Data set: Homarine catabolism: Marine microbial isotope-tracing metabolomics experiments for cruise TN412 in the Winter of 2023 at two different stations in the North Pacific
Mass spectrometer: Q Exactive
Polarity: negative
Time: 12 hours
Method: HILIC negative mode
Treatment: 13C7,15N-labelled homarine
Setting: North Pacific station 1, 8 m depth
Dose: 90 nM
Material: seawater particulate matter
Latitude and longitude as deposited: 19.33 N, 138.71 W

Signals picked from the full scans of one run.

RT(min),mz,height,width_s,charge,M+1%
7.69,177.041,6.0e4,21,-,-
7.69,97.003,5.9e4,38,-,-
7.71,208.110,7.0e4,28,-,-
7.74,238.949,5.7e4,37,-,-
7.74,240.089,5.4e4,9,-,-
7.74,129.091,5.1e4,91,-,-
7.75,102.055,1.1e5,76,-,-
7.75,185.046,5.4e4,26,-,-
7.75,164.057,5.2e4,19,-,-
7.77,213.089,1.6e5,110,-,-
7.77,167.057,1.5e5,113,-,-
7.77,205.073,7.6e4,18,-,-
7.77,203.057,5.9e4,6,-,-
7.77,103.029,5.3e4,57,-,-
7.77,139.062,5.1e4,41,-,-
7.77,147.056,4.8e4,10,-,-
7.77,126.030,4.6e4,16,-,-
7.78,180.958,1.8e5,50,-,-
7.78,246.930,1.2e5,50,-,-
7.78,191.057,9.1e4,6,-,-
7.78,241.084,7.2e4,47,-,-
7.78,152.082,7.0e4,7,-,-
7.78,158.035,6.6e4,80,-,-
7.78,126.066,5.4e4,12,-,-
7.78,223.073,5.2e4,56,-,-
7.78,144.975,5.2e4,6,-,-
7.78,80.916,5.1e4,64,-,-
7.80,61.998,1.1e5,121,-,-
7.83,214.081,1.6e5,6,-,-
7.83,91.021,1.5e5,130,-,-
7.83,61.027,7.4e4,12,-,-
7.86,242.105,6.3e4,39,-,-
7.86,115.014,4.6e4,7,-,-
7.87,121.028,6.5e4,42,-,-
7.87,131.060,5.5e4,44,-,-
7.90,168.049,1.0e5,162,-,-
7.90,61.027,8.3e4,5,-,-
7.92,169.098,1.6e5,128,-,-
7.92,115.039,6.5e4,5,-,-
7.92,199.062,5.9e4,97,-,-
7.93,176.057,6.2e4,29,-,-
7.95,93.008,2.8e5,148,-,-
7.95,125.035,2.3e5,12,-,-
7.95,114.019,1.7e5,55,-,-
7.95,107.037,1.2e5,13,-,-
7.95,72.992,8.9e4,14,-,-
7.95,192.089,5.2e4,6,-,-
7.95,92.013,4.8e4,8,-,-
7.96,76.003,9.3e4,21,-,-
7.96,61.036,5.8e4,28,-,-
7.96,215.094,5.5e4,8,-,-
7.96,126.030,5.4e4,7,-,-
7.96,108.044,4.6e4,7,-,-
7.98,180.077,6.2e4,34,-,-
7.98,119.043,6.0e4,13,-,-
7.98,164.065,5.0e4,55,-,-
8.00,61.017,1.3e5,24,-,-
8.00,184.007,7.9e4,16,-,-
8.01,61.002,1.4e5,6,-,-
8.04,151.039,5.4e4,16,-,-
8.06,71.013,6.1e4,24,-,-
8.06,66.017,4.7e4,14,-,-
8.07,178.072,1.4e5,12,-,-
8.10,116.071,1.1e5,14,-,-
8.10,61.027,7.4e4,30,-,-
8.12,119.035,5.5e4,32,-,-
8.13,235.121,5.3e4,38,-,-
8.15,214.082,1.6e5,29,-,-
8.15,130.086,5.6e4,17,-,-
8.15,268.071,5.4e4,51,-,-
8.15,123.030,5.1e4,22,-,-
8.18,146.046,6.9e4,17,-,-
8.18,137.054,5.3e4,29,-,-
8.18,96.044,5.2e4,24,-,-
8.19,61.017,2.6e5,14,-,-
8.19,117.020,7.6e4,4,-,-
8.19,158.035,6.6e4,25,-,-
8.19,158.054,6.1e4,24,-,-
8.19,165.041,5.4e4,40,-,-
8.19,257.116,4.9e4,10,-,-
8.24,151.070,5.1e4,51,-,-
8.24,152.082,4.9e4,17,-,-
8.24,215.094,4.6e4,13,-,-
8.26,135.019,5.2e4,57,-,-
8.29,90.009,3.6e5,9,-,-
8.29,197.083,6.5e4,48,-,-
8.29,223.073,5.9e4,27,-,-
8.29,170.047,5.4e4,33,-,-
8.29,185.046,5.1e4,26,-,-
8.29,170.072,4.6e4,11,-,-
8.30,61.017,1.5e5,9,-,-
8.30,146.965,5.1e4,28,-,-
8.33,162.041,1.7e5,17,-,-
8.33,159.029,1.1e5,20,-,-
8.33,417.229,7.4e4,7,-,-
8.33,182.047,5.4e4,27,-,-
8.33,101.035,4.8e4,25,-,-
8.36,115.039,5.5e4,33,-,-
8.36,212.017,4.7e4,77,-,-
8.36,251.105,4.6e4,16,-,-
8.38,215.009,5.3e4,31,-,-
8.38,177.041,5.0e4,79,-,-
8.40,84.019,1.3e5,28,-,-
8.40,208.110,1.2e5,11,-,-
8.40,176.057,7.3e4,11,-,-
8.40,201.089,6.4e4,40,-,-
8.40,107.060,4.8e4,5,-,-
8.41,160.070,4.7e4,19,-,-
8.44,81.045,5.4e5,7,-,-
8.44,116.024,2.2e5,22,-,-
8.44,164.046,1.3e5,8,-,-
8.44,117.020,9.9e4,16,-,-
8.44,219.088,5.4e4,4,-,-
8.44,223.074,5.2e4,18,-,-
8.44,126.030,4.7e4,6,-,-
8.46,158.054,5.4e4,32,-,-
8.47,124.059,5.5e4,40,-,-
8.47,215.093,4.9e4,18,-,-
8.49,139.016,1.2e5,10,-,-
8.49,126.986,4.7e4,17,-,-
8.52,179.093,4.7e4,17,-,-
8.53,255.100,6.9e4,30,-,-
8.53,228.932,5.6e4,41,-,-
8.53,207.088,5.4e4,11,-,-
8.55,81.045,5.0e5,4,-,-
8.55,91.021,1.4e5,157,-,-
8.55,168.077,4.8e4,6,-,-
8.58,100.003,5.0e4,18,-,-
8.59,79.956,6.2e4,21,-,-
8.59,85.040,6.1e4,11,-,-
8.61,96.044,5.7e4,22,-,-
8.61,83.032,5.0e4,8,-,-
8.63,124.051,4.6e5,149,-,-
8.63,61.002,2.1e5,13,-,-
8.63,117.020,1.1e5,21,-,-
8.63,138.030,1.1e5,10,-,-
8.63,176.046,7.7e4,42,-,-
8.63,108.032,4.7e4,18,-,-
8.64,115.014,5.9e4,52,-,-
8.64,93.019,4.9e4,21,-,-
8.64,187.073,4.6e4,34,-,-
8.67,61.036,7.3e4,48,-,-
8.67,185.046,5.4e4,7,-,-
8.67,239.140,4.8e4,13,-,-
8.69,256.236,5.0e4,17,-,-
8.70,61.027,6.8e4,20,-,-
8.70,121.029,6.1e4,11,-,-
8.70,80.024,5.0e4,9,-,-
8.72,235.121,4.6e4,39,-,-
8.73,170.996,9.5e4,50,-,-
8.75,133.984,6.6e4,50,-,-
8.75,284.268,5.0e4,15,-,-
8.78,193.073,9.5e4,22,-,-
8.78,137.071,7.7e4,33,-,-
8.78,63.999,7.5e4,73,-,-
8.78,151.070,6.6e4,11,-,-
8.78,137.054,6.6e4,23,-,-
8.78,131.060,6.3e4,32,-,-
8.78,85.040,6.1e4,7,-,-
8.78,162.030,6.0e4,10,-,-
8.78,110.071,5.0e4,7,-,-
8.80,102.055,1.6e5,94,-,-
8.81,197.083,5.2e4,38,-,-
8.83,180.052,7.9e4,11,-,-
8.84,61.001,3.0e5,7,-,-
8.86,61.027,8.8e4,37,-,-
8.86,66.017,4.7e4,7,-,-
8.89,159.030,7.1e4,18,-,-
8.89,141.066,5.6e4,52,-,-
8.89,146.024,4.9e4,9,-,-
8.89,165.041,4.6e4,8,-,-
8.90,122.054,6.5e4,18,-,-
8.90,108.044,5.4e4,37,-,-
8.90,215.094,5.1e4,37,-,-
8.92,61.017,1.2e5,6,-,-
8.94,135.067,2.6e5,28,-,-
8.94,96.044,5.9e4,24,-,-
8.94,119.043,5.6e4,16,-,-
8.94,134.059,5.3e4,29,-,-
8.94,176.094,5.0e4,9,-,-
8.97,154.061,7.4e4,38,-,-
8.97,152.082,5.2e4,35,-,-
8.98,123.030,5.3e4,28,-,-
8.98,179.093,4.6e4,8,-,-
9.00,140.965,2.3e5,79,-,-
9.00,71.013,7.1e4,53,-,-
9.00,124.059,6.9e4,47,-,-
9.00,153.030,5.1e4,16,-,-
9.00,129.030,4.8e4,8,-,-
9.01,61.001,2.7e5,13,-,-
9.01,242.104,7.3e4,23,-,-
9.03,207.088,5.0e4,26,-,-
9.03,137.940,4.7e4,18,-,-
9.04,101.023,5.4e4,48,-,-
9.04,172.023,5.4e4,5,-,-
9.06,76.969,3.7e5,320,-,-
9.06,87.008,5.3e4,70,-,-
9.07,150.041,3.4e5,12,-,-
9.09,99.055,5.7e4,34,-,-
9.10,113.035,1.3e5,15,-,-
